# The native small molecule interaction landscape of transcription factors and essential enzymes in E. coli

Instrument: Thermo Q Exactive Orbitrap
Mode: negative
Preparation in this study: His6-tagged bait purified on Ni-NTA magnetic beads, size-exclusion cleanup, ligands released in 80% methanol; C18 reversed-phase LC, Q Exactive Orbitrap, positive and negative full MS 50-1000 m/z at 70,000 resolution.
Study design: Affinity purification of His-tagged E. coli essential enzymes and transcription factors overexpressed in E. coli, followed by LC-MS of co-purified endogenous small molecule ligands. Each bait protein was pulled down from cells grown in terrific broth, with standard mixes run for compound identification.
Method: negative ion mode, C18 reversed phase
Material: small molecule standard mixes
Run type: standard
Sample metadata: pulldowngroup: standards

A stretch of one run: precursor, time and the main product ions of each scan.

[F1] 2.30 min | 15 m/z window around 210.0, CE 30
75.0 61
103.0 74
119.0 108
135.0 90
144.0 98
149.0 84
153.0 178
161.0 55
163.0 127
163.1 58
164.9 75
177.0 211
179.0 121
181.0 999
182.0 199
183.0 189
189.0 95
192.9 56
194.9 49
196.9 40
204.0 71
205.0 50
208.1 112
209.0 56
210.1 106

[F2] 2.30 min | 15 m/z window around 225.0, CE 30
75.0 67
89.0 52
95.0 41
103.0 120
105.0 52
119.0 166
131.0 43
133.0 56
147.0 96
149.0 41
150.9 48
163.0 42
164.9 143
168.9 75
177.0 258
178.9 360
179.0 78
181.0 45
189.0 64
191.0 68
192.9 264
194.9 58
195.0 43
196.9 999
197.9 75
198.9 51
205.0 267
206.9 47
210.9 85
218.9 51
220.9 45
224.9 114

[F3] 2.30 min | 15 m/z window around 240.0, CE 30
75.0 230
80.0 299
89.0 155
103.0 840
104.0 106
105.0 214
119.0 493
131.0 598
133.0 370
142.1 210
147.0 544
149.0 113
164.9 153
177.0 668
179.0 225
186.1 818
189.0 180
191.0 206
192.9 482
194.9 206
196.9 408
205.0 999
206.9 469
210.9 199
211.0 142
217.0 408
218.0 122
218.9 121
219.0 650
220.9 374
222.9 126
224.9 153
232.9 200
236.1 158
236.9 155
238.9 121

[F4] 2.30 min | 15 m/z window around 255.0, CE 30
91.0 44
103.0 540
104.0 58
105.0 68
119.0 433
121.0 60
131.0 440
132.0 71
133.0 173
147.0 999
161.0 71
164.9 81
175.0 485
177.0 131
178.0 45
179.0 75
190.9 47
192.9 320
194.9 61
205.0 302
206.0 50
206.9 145
210.9 180
212.9 49
220.9 506
222.9 90
224.9 48
224.9 64
232.9 537
233.9 73
234.9 88
238.9 82
246.9 46
248.9 163
252.9 56
255.2 115

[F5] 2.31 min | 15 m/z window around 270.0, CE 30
103.0 41
119.0 167
126.0 238
128.0 68
131.0 56
133.0 61
147.0 501
175.0 268
190.0 999
191.0 68
192.0 309
192.9 78
220.9 120
234.9 51
248.9 111

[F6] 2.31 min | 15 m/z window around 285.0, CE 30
59.0 42
80.0 68
103.0 119
119.0 240
121.0 61
131.0 464
132.0 50
133.0 175
147.0 999
148.0 61
149.0 44
159.0 132
161.0 128
175.0 678
183.0 89
192.9 59
193.0 66
220.9 135
222.9 92
234.9 127
236.9 93
236.9 66
238.9 97
248.9 49
250.9 202
252.9 83
262.9 131
263.9 58
264.9 93
266.9 72
278.9 138
280.9 59
280.9 70
282.9 89
283.3 140
285.1 155

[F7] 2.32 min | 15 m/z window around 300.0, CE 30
80.0 50
91.0 40
119.0 189
147.0 999
175.0 829
177.0 45
183.0 168
220.9 100
222.9 84
236.9 41
236.9 101
238.9 54
241.5 40
250.9 310
262.9 100
264.9 86
266.9 43
266.9 56
278.9 461
282.9 57
290.9 45
296.9 55
298.9 48
299.1 366
300.1 64

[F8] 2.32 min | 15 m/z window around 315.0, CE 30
62.6 227
69.6 266
147.0 409
196.9 289
250.9 536
251.9 315
259.5 318
262.9 962
264.9 321
264.9 661
266.9 501
278.9 999
280.9 745
290.9 945
291.9 481
294.9 519
294.9 459
298.9 303
306.9 759
306.9 336
308.9 836
309.8 299
312.9 289
313.1 883

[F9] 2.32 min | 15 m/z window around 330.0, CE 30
77.9 139
89.1 136
91.8 159
113.4 134
119.0 168
120.2 135
147.0 249
177.0 172
179.0 161
205.0 183
222.9 179
238.9 228
250.9 548
252.9 247
260.3 173
262.9 316
266.9 232
278.9 999
279.9 213
280.9 690
290.9 283
292.9 296
294.9 224
298.9 275
306.9 732
308.9 454
312.9 230
313.9 217
318.9 166
322.9 269
326.9 234
327.3 172

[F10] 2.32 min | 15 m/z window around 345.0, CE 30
51.0 260
69.4 261
71.3 282
73.6 310
82.5 286
86.8 299
105.0 370
111.3 325
119.0 466
147.0 673
177.0 340
181.0 421
190.4 303
220.9 444
250.9 761
262.9 618
266.9 584
278.9 999
290.9 567
306.9 724
308.8 355
320.9 432
328.9 449
334.9 671
336.9 665

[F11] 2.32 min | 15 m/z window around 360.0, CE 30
62.3 229
91.8 381
111.6 196
119.0 241
147.0 483
175.0 385
205.0 689
206.9 363
250.9 411
278.9 999
306.9 951
308.9 341
334.9 909

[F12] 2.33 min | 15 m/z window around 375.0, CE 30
53.5 216
70.9 230
78.1 232
111.5 259
131.0 435
147.0 806
175.0 554
217.0 386
220.9 351
251.4 308
266.9 999
268.9 341
294.9 799
322.2 254
322.9 430
329.4 297
350.9 734
356.9 294
358.9 329
362.9 281
368.9 316

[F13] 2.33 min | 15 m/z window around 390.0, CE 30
59.5 138
68.6 137
75.0 163
103.0 168
131.0 251
147.0 999
175.0 704
195.7 162
205.0 367
232.1 148
232.9 511
234.9 164
260.9 332
278.7 174
281.3 152
294.9 201
301.2 193
322.9 186
354.9 176
366.9 213
378.9 202

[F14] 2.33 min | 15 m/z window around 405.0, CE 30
114.1 999
147.0 118
175.0 83
404.2 45

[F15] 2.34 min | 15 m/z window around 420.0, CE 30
83.6 170
88.3 198
90.8 165
98.4 174
132.9 208
147.0 999
147.2 179
175.0 659
183.5 188
188.7 198
200.9 218
213.8 192
219.2 183
293.0 188
307.7 180
384.9 194
400.6 212

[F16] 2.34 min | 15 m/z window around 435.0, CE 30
51.0 210
58.4 237
69.3 247
76.1 246
77.3 254
147.0 999
175.0 349
196.4 278
206.9 313
272.1 263
382.9 379
383.6 307

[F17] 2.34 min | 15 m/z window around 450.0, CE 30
55.8 529
73.9 655
97.4 704
114.1 999
165.7 633
197.4 687
442.8 760

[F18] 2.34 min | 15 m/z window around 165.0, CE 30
69.0 305
75.0 65
91.0 157
95.0 50
103.0 733
104.0 99
105.0 416
111.1 62
113.1 607
114.1 60
119.0 999
131.0 833
132.0 117
133.0 881
135.0 130
136.9 95
137.0 40
137.0 94
147.0 390
149.0 104
150.9 186
153.0 352
154.0 53
154.9 265
155.0 55
159.1 369
164.9 42
165.0 47

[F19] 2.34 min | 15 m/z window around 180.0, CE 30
91.0 53
119.0 572
142.1 45
147.0 999
149.0 57
150.9 89
154.9 270
164.9 43
168.9 140
169.0 52
175.0 70
178.9 94

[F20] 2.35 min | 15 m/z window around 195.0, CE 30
75.0 443
89.0 178
91.0 467
103.0 159
105.0 434
119.0 340
126.0 133
133.0 151
135.0 174
135.0 129
149.0 691
150.0 135
150.9 370
151.0 172
153.0 192
154.9 114
155.1 171
161.0 544
163.0 375
164.9 999
165.0 161
168.9 544
169.0 370
170.9 273
172.9 207
177.0 516
178.0 159
178.9 272
179.0 391
181.0 141
183.0 122
183.0 124
190.0 182
190.9 281
192.9 135
193.0 217

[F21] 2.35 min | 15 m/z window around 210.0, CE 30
75.0 45
91.0 40
103.0 54
119.0 102
135.0 84
144.0 77
149.0 64
153.0 170
161.0 45
163.0 103
163.1 42
164.9 87
177.0 222
179.0 98
181.0 999
182.0 189
183.0 184
189.0 70
192.9 69
194.9 58
205.0 49
208.1 105
209.0 61
210.1 80

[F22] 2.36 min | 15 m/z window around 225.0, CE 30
75.0 77
91.0 42
103.0 115
105.0 40
119.0 137
133.0 53
147.0 90
149.0 47
150.9 42
163.0 46
164.9 100
168.9 65
177.0 244
178.9 325
179.0 79
189.0 45
191.0 75
192.9 198
196.9 999
197.9 78
198.9 47
205.0 204
206.9 54
210.9 57
218.9 41
220.9 56
224.9 97

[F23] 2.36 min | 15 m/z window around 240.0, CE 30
75.0 229
80.0 214
89.0 104
103.0 685
105.0 198
119.0 497
131.0 564
133.0 367
142.1 197
147.0 481
159.0 149
161.0 99
164.9 157
177.0 749
178.9 106
179.0 253
186.1 854
189.0 160
191.0 190
192.9 451
194.9 236
196.9 313
205.0 999
206.0 135
206.9 519
210.9 197
211.0 174
212.9 145
217.0 374
218.0 133
219.0 478
220.9 255
222.9 113
224.9 123
232.9 149
236.9 131

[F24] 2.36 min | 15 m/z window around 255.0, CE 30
91.0 51
91.8 43
103.0 467
104.0 82
105.0 85
119.0 499
121.0 53
131.0 438
133.0 152
147.0 999
159.0 40
161.0 50
164.9 105
175.0 455
177.0 132
179.0 61
190.9 48
192.9 269
194.9 71
205.0 279
206.0 60
206.9 99
208.9 55
210.9 167
218.9 52
220.9 513
222.9 84
224.9 69
224.9 42
232.9 456
233.9 64
234.9 94
238.9 64
246.9 44
248.9 183
255.2 115

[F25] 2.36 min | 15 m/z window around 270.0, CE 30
119.0 160
126.0 241
128.0 63
131.0 59
133.0 43
147.0 492
175.0 251
190.0 999
191.0 64
192.0 354
192.9 68
220.9 113
234.9 44
248.9 125

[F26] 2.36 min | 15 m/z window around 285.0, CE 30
80.0 64
91.8 60
103.0 110
119.0 185
131.0 405
133.0 140
147.0 999
159.0 205
161.0 97
175.0 653
181.0 41
183.0 97
192.9 61
193.5 44
220.9 141
222.9 76
234.9 90
236.9 91
236.9 60
238.9 52
248.9 49
250.9 201
252.9 66
254.9 58
262.9 252
263.9 62
264.9 53
275.0 41
276.9 51
278.9 103
280.9 54
282.9 66
283.3 73
285.1 127

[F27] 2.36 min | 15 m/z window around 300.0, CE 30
59.0 53
80.0 47
119.0 225
147.0 999
165.5 41
173.8 41
175.0 807
183.0 157
192.9 43
220.9 107
222.9 90
236.9 48
238.9 78
250.9 189
251.9 41
264.9 109
268.9 50
277.0 45
278.9 485
292.9 42
298.9 44
299.1 345
300.1 62

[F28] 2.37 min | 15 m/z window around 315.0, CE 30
58.0 203
66.0 212
69.3 230
98.1 225
102.9 220
103.2 218
147.0 435
183.0 625
186.1 210
234.9 286
236.9 559
250.9 398
252.9 356
254.9 329
262.9 756
263.9 234
264.9 444
264.9 307
266.9 428
266.9 274
278.9 999
280.9 482
290.9 488
291.9 303
298.9 415
303.2 247
306.9 607
308.9 293
310.9 275
313.1 739

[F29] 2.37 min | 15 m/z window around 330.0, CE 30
51.7 112
56.2 114
58.3 120
71.3 116
72.8 124
91.8 165
95.8 127
104.0 125
147.0 280
160.7 131
205.0 123
220.9 175
222.9 175
232.6 142
234.9 124
238.0 124
238.9 157
250.9 561
262.9 323
268.9 208
278.9 999
280.9 359
290.9 202
294.9 326
298.9 299
306.9 814
308.9 256
312.9 165
316.9 133
318.9 196
320.9 215
322.9 328
322.9 151
326.9 144
327.3 208

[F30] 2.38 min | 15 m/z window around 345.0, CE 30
51.7 214
63.6 223
70.8 252
71.3 233
79.1 239
103.0 359
119.0 350
147.0 659
205.0 337
209.1 333
220.9 397
250.9 639
262.9 491
266.9 559
278.9 556
290.9 999
294.9 596
306.9 822
318.9 559
334.9 517

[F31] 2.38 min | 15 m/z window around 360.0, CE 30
53.4 178
54.0 193
57.3 186
82.8 205
91.8 288
104.7 214
135.5 209
135.9 211
143.1 238
147.0 672
160.2 218
177.0 367
205.0 532
206.9 379
222.9 228
234.9 270
236.9 270
250.9 330
278.9 225
278.9 999
279.9 235
282.9 248
294.9 276
306.9 844
307.9 239
308.9 370
322.9 235
334.9 432
336.9 463
342.0 253
354.9 315

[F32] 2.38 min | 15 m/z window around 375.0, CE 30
54.0 306
58.5 244
61.8 244
61.8 233
76.1 247
92.4 288
103.2 263
119.0 340
131.0 371
136.7 276
138.6 291
147.0 999
155.3 258
160.6 267
175.0 556
217.0 468
218.0 342
220.8 295
220.9 272
245.0 307
250.9 356
266.9 621
278.9 338
294.9 993
322.9 437
334.9 370
350.9 791

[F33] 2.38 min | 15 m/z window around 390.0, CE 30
56.8 142
60.0 118
63.5 145
64.3 164
80.5 134
103.0 194
112.4 149
119.0 224
131.0 556
147.0 749
170.6 144
175.0 999
186.1 160
205.0 160
218.1 156
232.9 677
248.9 203
260.9 497
278.9 195
303.5 177
322.9 211
350.9 201
358.8 171
363.2 173
366.9 188

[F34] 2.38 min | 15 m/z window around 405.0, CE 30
114.1 999
115.1 64
147.0 154
175.0 94
248.9 58
404.2 46

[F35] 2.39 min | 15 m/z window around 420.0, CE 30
56.5 182
61.4 195
68.1 222
73.6 185
86.7 235
94.1 190
103.3 233
147.0 999
163.7 250
165.3 241
175.0 663
251.8 231
338.9 280
350.9 271

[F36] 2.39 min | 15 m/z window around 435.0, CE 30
52.5 357
53.7 300
56.3 264
60.3 308
63.0 294
70.5 342
126.5 304
147.0 999
147.1 325
175.0 634
182.3 327
231.0 414

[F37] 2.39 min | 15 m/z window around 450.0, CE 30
50.5 665
52.4 739
79.0 717
114.1 941
122.5 944
148.5 981
220.7 953
350.1 918
382.0 999

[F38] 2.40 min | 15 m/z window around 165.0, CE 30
69.0 461
75.0 59
91.0 142
95.0 53
103.0 733
104.0 131
105.0 398
111.1 58
113.1 640
114.1 49
119.0 999
131.0 843
132.0 122
133.0 912
135.0 167
136.0 42
136.9 88
137.0 72
147.0 366
149.0 76
150.9 233
153.0 309
153.1 42
154.0 47
154.9 267
155.0 40
159.1 326
161.0 56
165.0 46

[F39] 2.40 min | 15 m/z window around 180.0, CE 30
91.0 46
119.0 554
147.0 999
149.0 47
150.9 79
154.9 259
164.9 44
168.9 115
169.0 51
175.0 54
178.9 81

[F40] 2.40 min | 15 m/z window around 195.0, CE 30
75.0 538
89.0 163
91.0 406
103.0 113
105.0 403
119.0 459
133.0 130
135.0 201
149.0 838
150.0 133
150.9 441
151.0 197
153.0 287
155.1 114
156.9 120
161.0 543
162.0 107
163.0 466
164.9 999
165.0 157
168.9 625
169.0 346
170.9 314
177.0 694
178.0 147
178.9 425
179.0 446
181.0 267
182.9 114
183.0 177
189.0 204
190.0 144
190.9 278
191.0 109
192.9 162
193.0 235
